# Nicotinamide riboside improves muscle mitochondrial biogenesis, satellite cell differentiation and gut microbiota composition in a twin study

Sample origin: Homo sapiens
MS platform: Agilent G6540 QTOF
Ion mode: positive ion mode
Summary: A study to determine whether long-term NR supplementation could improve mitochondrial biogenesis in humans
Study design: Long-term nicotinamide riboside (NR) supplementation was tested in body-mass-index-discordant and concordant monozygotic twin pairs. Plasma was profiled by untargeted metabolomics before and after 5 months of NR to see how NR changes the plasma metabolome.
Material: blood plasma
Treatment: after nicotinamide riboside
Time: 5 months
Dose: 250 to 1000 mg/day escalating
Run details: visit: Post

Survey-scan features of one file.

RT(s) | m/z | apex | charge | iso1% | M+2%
35 | 96.081 | 5.9e3 | - | - | -
35 | 69.070 | 5.4e3 | - | - | -
35 | 776.539 | 3.4e3 | 1 | 60 | -
36 | 583.255 | 1.2e4 | - | - | -
36 | 220.146 | 6.8e3 | - | - | -
36 | 210.222 | 5.0e3 | - | - | -
36 | 158.118 | 2.5e3 | - | - | -
37 | 333.145 | 7.6e3 | 1 | 21 | -
37 | 349.139 | 3.9e3 | - | - | -
37 | 284.170 | 1.2e4 | 1 | 16 | -
37 | 267.145 | 9.7e3 | - | - | -
37 | 132.102 | 3.4e3 | - | - | -
37 | 402.358 | 3.3e3 | - | - | -
37 | 430.383 | 2.4e3 | - | - | -
38 | 134.060 | 4.0e4 | - | - | -
38 | 460.275 | 1.6e4 | 1 | 23 | -
38 | 144.982 | 1.0e4 | - | - | -
38 | 132.044 | 6.1e3 | - | - | -
38 | 103.955 | 2.8e3 | - | - | -
38 | 647.237 | 2.4e3 | 1 | 41 | 28
38 | 184.206 | 2.3e3 | - | - | -
38 | 584.263 | 2.4e4 | - | - | -
38 | 585.269 | 2.3e4 | 1 | 32 | 8
38 | 144.102 | 1.7e4 | - | - | -
38 | 665.246 | 1.3e4 | 1 | 46 | 10
38 | 166.159 | 9.1e3 | - | - | -
38 | 144.174 | 6.6e3 | - | - | -
38 | 902.699 | 2.9e3 | - | - | -
39 | 100.076 | 1.3e5 | - | - | -
39 | 876.684 | 8.6e3 | 1 | 64 | -
39 | 874.668 | 8.6e3 | 1 | 46 | -
39 | 878.699 | 8.3e3 | 1 | 49 | 18
39 | 228.233 | 7.0e3 | 1 | 18 | -
39 | 872.653 | 5.3e3 | 1 | 54 | -
39 | 169.097 | 2.3e3 | - | - | -
40 | 818.608 | 1.7e5 | 1 | 49 | -
40 | 791.579 | 4.8e4 | - | - | -
40 | 854.571 | 2.8e4 | 1 | 55 | -
40 | 816.592 | 2.4e4 | 1 | 52 | -
40 | 856.584 | 2.1e4 | 1 | 43 | -
